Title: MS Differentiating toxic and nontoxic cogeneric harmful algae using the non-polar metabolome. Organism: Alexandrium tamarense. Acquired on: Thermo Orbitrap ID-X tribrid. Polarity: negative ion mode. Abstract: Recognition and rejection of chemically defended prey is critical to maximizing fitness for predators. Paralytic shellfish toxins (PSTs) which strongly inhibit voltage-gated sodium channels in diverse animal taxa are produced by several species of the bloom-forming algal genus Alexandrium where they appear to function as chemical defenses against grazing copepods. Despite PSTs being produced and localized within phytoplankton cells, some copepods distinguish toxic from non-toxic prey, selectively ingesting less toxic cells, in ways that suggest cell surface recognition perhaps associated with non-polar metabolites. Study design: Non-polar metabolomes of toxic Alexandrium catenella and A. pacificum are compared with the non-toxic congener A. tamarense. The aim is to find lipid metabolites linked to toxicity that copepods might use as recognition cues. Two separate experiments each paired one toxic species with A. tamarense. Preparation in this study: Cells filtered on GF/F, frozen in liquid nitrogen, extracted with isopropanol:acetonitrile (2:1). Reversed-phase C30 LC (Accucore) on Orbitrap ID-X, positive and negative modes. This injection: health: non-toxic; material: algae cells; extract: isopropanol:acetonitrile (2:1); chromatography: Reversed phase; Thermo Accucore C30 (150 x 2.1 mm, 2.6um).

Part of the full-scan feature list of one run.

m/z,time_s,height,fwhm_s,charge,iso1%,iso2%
1122.794,425,1.1e5,4,1,76,-
1839.461,425,9.6e4,3,1,161,-
1111.768,425,3.1e5,4,1,61,25
1083.832,425,1.9e5,8,1,24,24
1148.810,425,1.7e5,8,1,81,-
954.754,425,1.3e5,4,1,79,-
1057.760,425,1.3e5,3,1,57,-
1099.732,425,1.2e5,3,1,67,-
1137.784,426,1.1e5,4,1,100,-
1034.789,426,4.0e5,3,1,69,26
958.751,426,1.1e5,4,1,68,-
713.574,427,4.6e5,3,1,42,-
712.578,427,1.3e5,2,-,-,-
609.594,428,2.5e5,3,1,45,-
926.746,428,2.4e5,4,1,71,-
933.756,428,2.2e5,4,1,74,24
887.783,428,2.1e5,4,1,60,-
1060.804,428,1.2e5,3,-,-,-
1162.826,429,1.8e5,3,1,63,-
957.725,429,1.4e5,4,1,54,-
944.735,429,1.0e5,6,1,62,-
1060.768,430,2.6e5,4,1,80,26
913.798,430,1.6e5,4,1,63,-
1037.780,430,1.6e5,4,1,69,-
1565.931,431,2.6e5,3,1,99,66
981.741,433,1.9e5,7,1,72,-
1108.854,433,1.9e5,4,1,73,31
1067.827,433,1.3e5,4,-,-,-
1988.500,433,9.7e4,3,1,137,-
922.402,434,4.8e5,4,1,46,10
158.975,434,3.6e5,4,-,-,-
1041.719,434,1.5e5,4,1,60,-
1465.901,434,1.4e5,4,1,102,63
928.762,435,1.9e5,3,1,61,-
257.052,435,9.8e4,14,-,-,-
1624.151,436,1.4e5,3,1,77,52
780.672,436,1.3e5,3,1,59,-
1082.838,437,3.2e5,7,1,71,27
1056.822,437,1.5e5,3,1,67,-
1113.783,438,3.2e5,3,1,68,28
978.777,438,1.8e5,4,1,61,30
1139.799,439,1.1e5,3,1,86,-
776.434,440,1.1e5,4,1,45,-
1062.820,441,1.0e5,3,1,56,-
248.961,442,4.6e5,15,-,-,-
878.746,442,1.9e5,3,1,57,-
1097.857,442,1.7e5,3,-,-,-
1537.166,443,1.3e5,4,1,113,60
1011.773,444,1.6e5,4,1,73,-
1523.055,444,1.5e5,4,1,93,50
859.667,444,1.0e5,4,1,67,-
593.082,444,1.2e5,15,-,-,-
873.683,445,1.3e5,4,1,58,-
1493.933,446,1.0e5,3,1,89,44
1108.854,447,1.5e5,4,1,81,30
1453.931,449,2.3e5,4,1,93,46
1588.085,449,1.3e5,5,1,111,58
1411.959,450,3.6e5,4,1,92,52
1635.168,450,1.2e5,4,1,89,44
930.778,450,1.2e5,3,1,63,-
904.762,451,1.7e5,3,1,74,-
880.740,451,3.5e5,4,1,65,21
950.433,452,1.8e5,4,1,48,-
1488.054,452,1.8e5,4,1,89,49
1514.069,454,1.6e5,5,1,122,65
1451.130,456,9.6e4,3,1,112,-
593.082,456,1.3e5,9,-,-,-
1477.146,457,1.9e5,4,1,104,43
1503.161,457,9.7e4,6,1,76,49
906.778,458,2.1e5,4,1,56,-
1435.993,459,2.9e5,4,1,98,51
1502.070,460,1.4e5,4,1,88,47
1540.085,460,1.3e5,4,1,103,59
1528.086,460,1.1e5,4,1,89,37
1481.963,462,1.4e5,3,1,89,55
1616.117,462,1.1e5,3,1,110,49
1439.991,463,2.6e5,3,1,95,39
1019.844,463,1.9e5,4,1,88,33
945.720,463,1.2e5,4,1,70,27
995.735,465,2.3e5,4,1,81,33
1516.085,468,5.3e5,4,1,99,52
1543.104,468,1.3e5,6,1,49,-
1542.101,469,1.1e5,6,-,-,-
593.082,472,1.5e5,10,-,-,-
451.002,472,9.8e4,159,-,-,-
844.595,474,3.9e5,3,-,-,-
226.995,474,9.8e4,28,-,-,-
1530.100,475,1.3e5,5,1,100,54
895.704,475,9.8e4,3,-,-,-
401.005,475,9.8e4,18,-,-,-
921.720,475,1.1e5,4,1,84,-
305.023,475,9.8e4,18,-,-,-
1645.173,477,2.6e5,4,1,56,24
747.609,477,1.7e5,4,1,65,-
1618.153,477,1.1e5,4,1,105,62
1363.992,481,1.0e5,4,1,100,-
1644.169,482,2.5e5,10,-,-,-
1544.117,483,1.1e5,6,1,111,45
384.935,492,1.8e5,9,-,-,-
452.923,492,1.6e5,4,-,-,-
401.005,494,1.0e5,20,-,-,-
419.032,494,1.3e5,110,-,-,-
345.104,496,3.7e5,41,1,11,-
257.052,496,2.4e5,7,-,-,-
949.751,496,2.1e5,4,1,57,18
180.973,497,4.0e5,20,-,-,-
479.091,497,1.5e5,7,-,-,-
405.071,497,1.4e5,15,-,-,-
437.043,498,1.1e5,7,-,-,-
368.999,498,9.8e4,10,-,-,-
226.995,498,1.0e5,10,-,-,-
158.975,503,1.5e5,7,-,-,-
520.911,504,1.1e5,6,-,-,-
226.995,507,1.0e5,36,-,-,-
376.985,508,1.1e5,105,-,-,-
397.889,508,1.0e5,64,-,-,-
1011.749,510,1.3e5,4,1,40,-
384.935,527,4.1e5,11,-,-,-
452.923,528,4.6e5,9,-,-,-
520.911,528,2.0e5,9,-,-,-
588.897,529,9.8e4,9,-,-,-
501.000,531,1.0e5,11,-,-,-
1337.869,532,1.6e5,6,1,105,53
257.052,533,1.5e5,9,-,-,-
358.994,537,1.4e5,110,-,-,-
174.956,537,1.3e5,119,-,-,-
316.948,537,4.7e5,61,-,-,-
373.010,537,2.4e5,179,-,-,-
326.988,537,9.6e4,96,-,-,-
452.923,538,4.4e5,21,-,-,-
351.008,540,1.1e5,9,-,-,-
520.911,541,2.8e5,18,-,-,-
401.005,541,9.6e4,19,-,-,-
588.897,542,1.7e5,19,-,-,-
341.145,543,1.5e5,126,-,-,-
158.975,543,1.7e5,29,-,-,-
587.013,546,9.8e4,103,-,-,-
551.033,546,9.7e4,62,-,-,-
218.989,548,1.2e5,66,-,-,-
391.001,550,1.7e5,176,-,-,-
374.906,551,1.0e5,20,-,-,-
442.894,552,1.3e5,9,-,-,-
510.882,552,1.1e5,7,-,-,-
451.039,553,1.1e5,106,-,-,-
449.023,566,1.2e5,165,-,-,-
551.037,567,1.1e5,7,-,-,-
315.007,567,1.1e5,91,-,-,-
565.011,567,9.9e4,143,-,-,-
551.037,569,1.2e5,4,-,-,-
351.008,571,9.9e4,10,-,-,-
401.005,578,9.8e4,32,-,-,-
551.037,580,1.4e5,7,-,-,-
551.037,587,1.4e5,7,-,-,-
242.987,590,1.0e5,144,-,-,-
218.989,590,1.2e5,99,-,-,-
351.008,590,9.9e4,5,-,-,-
455.014,591,1.8e5,183,-,-,-
204.989,591,1.5e5,51,-,-,-
569.022,591,1.5e5,137,-,-,-
473.005,591,1.4e5,163,-,-,-
236.996,591,1.0e5,44,-,-,-
250.995,592,1.2e5,169,-,-,-
583.038,592,1.1e5,84,-,-,-
469.030,593,1.5e5,56,-,-,-
551.037,593,1.4e5,11,-,-,-
601.029,593,1.2e5,139,-,-,-
497.025,593,1.1e5,28,-,-,-
437.023,594,1.5e5,169,-,-,-
533.043,594,9.7e4,174,-,-,-
593.082,595,2.4e5,39,-,-,-
487.020,595,2.0e5,184,-,-,-
433.012,595,1.2e5,63,-,-,-
715.039,595,1.2e5,24,-,-,-
619.020,595,1.2e5,53,-,-,-
254.987,595,1.0e5,54,-,-,-
423.007,596,1.9e5,68,-,-,-
368.999,596,1.2e5,4,-,-,-
611.033,596,1.2e5,42,-,-,-
547.022,596,1.1e5,46,-,-,-
440.998,596,1.4e5,24,-,-,-
483.009,596,1.2e5,169,-,-,-
633.036,596,1.1e5,119,-,-,-
355.019,598,1.7e5,51,-,-,-
501.036,598,1.2e5,151,-,-,-
499.021,598,1.0e5,16,-,-,-
555.007,599,1.1e5,10,-,-,-
519.027,600,1.5e5,54,-,-,-
561.036,600,1.0e5,44,-,-,-
405.017,601,1.9e5,172,-,-,-
192.989,601,1.8e5,58,-,-,-
291.008,601,1.7e5,50,-,-,-
308.998,601,1.7e5,72,-,-,-
505.011,601,1.4e5,169,-,-,-
387.026,601,1.3e5,77,-,-,-
465.018,601,1.1e5,62,-,-,-
351.008,602,1.0e5,3,-,-,-
350.988,602,9.7e4,189,-,-,-
332.998,603,1.2e5,243,-,-,-
273.017,605,1.1e5,35,-,-,-
597.017,605,1.0e5,52,-,-,-
467.014,605,9.8e4,42,-,-,-
565.047,606,1.1e5,44,-,-,-
401.005,606,9.8e4,39,-,-,-
259.002,607,1.5e5,61,-,-,-
675.046,607,9.9e4,18,-,-,-
276.992,608,1.2e5,50,-,-,-
241.011,608,1.0e5,41,-,-,-
337.029,609,1.1e5,50,-,-,-
323.013,610,1.6e5,57,-,-,-
581.022,613,9.6e4,66,-,-,-
537.018,615,1.4e5,178,-,-,-
579.027,615,1.1e5,149,-,-,-
408.991,616,1.2e5,16,-,-,-
435.007,619,1.0e5,49,-,-,-
306.919,635,1.9e5,92,-,-,-
665.042,642,1.0e5,101,-,-,-
595.082,644,9.8e4,12,-,-,-
1665.958,650,2.0e5,293,1,43,-
500.853,651,1.1e5,71,-,-,-
510.882,652,3.4e5,92,-,-,-
772.802,659,1.3e5,68,-,-,-
645.056,661,1.0e5,117,-,-,-
578.868,662,3.5e5,84,-,-,-
384.935,665,6.0e5,56,-,-,-
238.932,674,1.1e5,104,-,-,-
784.828,674,1.0e5,14,-,-,-
173.435,674,1.0e5,23,-,-,-
840.790,678,1.2e5,65,-,-,-
648.853,679,1.4e5,44,-,-,-
659.071,679,1.0e5,110,-,-,-
636.827,680,1.3e5,79,-,-,-
283.001,682,1.1e5,31,-,-,-
646.856,682,3.3e5,86,-,-,-
704.815,683,1.4e5,56,-,-,-
442.894,684,2.9e5,96,-,-,-
774.799,684,9.6e4,28,-,-,-
374.906,687,1.9e5,99,-,-,-
580.865,687,1.7e5,39,-,-,-
444.891,687,1.1e5,68,-,-,-
623.113,689,1.1e5,6,-,-,-
609.098,692,1.0e5,55,-,-,-
512.879,693,1.3e5,73,-,-,-
570.837,693,1.1e5,33,-,-,-
568.839,696,1.4e5,86,-,-,-
714.844,697,3.6e5,74,-,-,-
782.831,700,3.0e5,73,-,-,-
986.794,701,1.5e5,11,-,-,-
716.841,701,1.3e5,63,-,-,-
850.819,702,2.1e5,69,-,-,-
918.806,702,2.1e5,37,-,-,-
719.858,702,9.9e4,9,-,-,-
855.833,702,9.9e4,9,-,-,-
589.901,703,1.6e5,7,-,-,-
821.839,703,9.9e4,8,1,47,-
218.989,704,1.1e5,49,-,-,-
996.823,704,4.6e5,6,1,19,-
1064.810,704,3.4e5,6,1,24,-
1200.786,704,1.6e5,6,-,-,-
1268.773,704,1.2e5,6,-,-,-
753.852,704,1.0e5,8,1,52,-
787.846,705,1.2e5,7,-,-,-
758.866,705,2.5e5,6,-,-,-
826.854,705,1.8e5,6,-,-,-
1098.804,705,1.3e5,4,-,-,-
194.989,705,1.0e5,9,-,-,-
180.973,706,3.0e5,8,-,-,-
690.879,706,2.1e5,6,-,-,-
1132.798,706,2.0e5,6,1,31,-
962.829,706,1.9e5,5,-,-,-
894.841,706,1.8e5,6,-,-,-
861.851,706,1.5e5,7,-,-,-
1030.817,706,1.4e5,6,-,-,-
929.838,706,1.2e5,6,-,-,-
1166.792,706,1.1e5,4,-,-,-
622.891,706,1.1e5,5,-,-,-
793.362,706,9.6e4,5,2,145,-
226.995,706,1.3e5,11,-,-,-
672.859,706,9.6e4,9,-,-,-
740.846,707,9.8e4,8,-,-,-
458.880,710,1.2e5,4,-,-,-
594.854,710,1.1e5,4,-,-,-
730.829,710,1.0e5,4,-,-,-
662.841,710,1.0e5,3,-,-,-
390.892,710,1.2e5,4,-,-,-
526.868,710,1.0e5,4,-,-,-
844.595,711,1.3e5,3,1,54,-
254.917,711,1.2e5,6,-,-,-
159.975,711,1.2e5,7,-,-,-
322.904,711,1.1e5,4,-,-,-
197.808,718,1.2e5,2,-,-,-
